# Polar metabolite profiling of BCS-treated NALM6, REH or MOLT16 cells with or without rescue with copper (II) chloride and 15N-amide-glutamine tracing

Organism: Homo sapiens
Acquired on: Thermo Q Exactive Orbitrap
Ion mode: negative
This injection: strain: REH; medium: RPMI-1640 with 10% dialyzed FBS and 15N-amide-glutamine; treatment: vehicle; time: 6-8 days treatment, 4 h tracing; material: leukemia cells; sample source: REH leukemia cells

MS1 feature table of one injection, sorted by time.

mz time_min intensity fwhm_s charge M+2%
197.975 12.71 6.9e5 9 - -
154.005 12.71 4.3e5 15 - -
154.998 12.71 4.2e5 15 - -
458.904 12.71 2.7e5 27 - -
369.058 12.71 2.4e5 13 1 -
154.995 12.71 2.4e5 15 - -
167.990 12.71 2.3e5 15 - -
291.037 12.71 2.2e5 18 1 -
123.988 12.71 1.8e5 14 - -
151.995 12.73 1.1e6 17 - -
136.996 12.73 9.7e5 17 - -
319.031 12.73 7.6e5 18 1 -
390.069 12.73 5.4e5 13 1 -
98.490 12.73 5.1e5 14 - -
418.964 12.73 4.7e5 12 1 13
229.977 12.73 4.4e5 36 - -
154.986 12.73 3.8e5 17 - -
139.995 12.73 3.6e5 18 - -
330.048 12.73 2.6e5 13 - -
462.062 12.73 2.4e5 14 - -
156.014 12.73 2.2e5 447 - -
115.078 12.73 2.1e5 179 - -
197.978 12.76 2.0e6 15 - -
197.980 12.76 1.8e6 12 - -
138.021 12.76 1.2e6 42 - -
168.985 12.76 8.1e5 17 - -
124.996 12.76 7.3e5 17 - -
197.913 12.76 7.0e5 11 - -
138.988 12.76 6.7e5 20 - -
339.058 12.76 5.6e5 15 1 -
107.993 12.76 5.5e5 18 - -
197.968 12.76 2.8e5 14 - -
259.962 12.76 2.1e5 15 - -
267.073 12.76 1.8e5 12 - -
164.019 12.76 1.6e5 14 - -
422.088 12.78 2.0e5 12 1 -
108.005 12.78 1.5e6 17 1 7
219.969 12.78 1.0e6 17 - -
135.988 12.78 7.4e5 18 - -
127.005 12.78 5.8e5 33 - -
125.008 12.78 2.8e5 21 - -
131.000 12.78 2.1e5 36 - -
259.047 12.78 1.9e5 35 - -
198.018 12.78 1.9e5 15 - -
287.042 12.78 1.8e5 14 - -
197.964 12.78 1.8e5 6 - -
177.042 12.78 1.8e5 29 - -
461.059 12.81 1.2e6 15 - -
197.975 12.81 6.7e5 8 - -
378.049 12.81 3.2e5 20 - -
123.996 12.81 2.7e5 14 - -
156.997 12.81 2.6e5 15 - -
251.042 12.81 2.4e5 15 - -
233.031 12.81 2.0e5 14 - -
171.141 12.81 1.8e5 36 - -
122.027 12.81 1.7e5 73 - -
172.027 12.83 7.3e5 45 - -
349.042 12.83 3.3e5 15 1 -
236.999 12.83 2.2e5 19 - -
388.946 12.86 2.5e5 23 - -
331.032 12.86 2.2e5 15 - -
197.998 12.89 1.0e6 9 - -
198.000 12.89 3.0e5 5 - -
215.978 12.89 2.1e5 20 - -
375.069 12.91 2.4e5 17 1 -
337.960 12.91 2.0e5 14 1 -
116.001 12.94 2.0e5 48 - -
516.967 12.94 1.8e5 25 - -
134.995 12.96 3.1e5 20 - -
129.021 13.04 1.1e6 8 - -
96.970 13.04 5.1e5 168 - -
427.054 13.04 3.8e5 18 - -
116.980 13.04 1.8e5 8 - -
138.967 13.06 5.0e5 26 - -
118.989 13.06 3.1e5 26 - -
178.959 13.06 1.8e5 27 - -
256.956 13.09 1.1e6 20 1 3
584.093 13.09 1.7e5 19 - -
337.042 13.11 1.1e6 15 1 3
137.037 13.11 1.7e5 369 - -
524.976 13.19 1.2e6 17 1 5
128.037 13.19 8.0e5 9 - -
546.945 13.19 7.2e5 18 1 18
543.953 13.19 4.3e5 18 1 34
116.980 13.19 2.0e5 12 - -
116.988 13.19 1.8e5 24 - -
521.985 13.21 7.5e5 17 1 17
272.969 13.21 2.9e5 17 2 -
271.474 13.21 1.9e5 16 2 -
141.021 13.24 7.3e5 21 1 -
580.026 13.24 2.6e5 14 - -
339.034 13.26 1.9e5 15 - -
312.037 13.29 3.9e5 17 1 -
315.995 13.31 2.5e5 20 - -
219.016 13.32 7.3e5 17 1 -
345.058 13.34 7.4e5 14 1 5
128.037 13.34 7.5e5 29 - -
349.042 13.39 4.9e5 18 - -
289.021 13.39 2.1e5 19 1 -
245.031 13.42 2.5e5 15 1 -
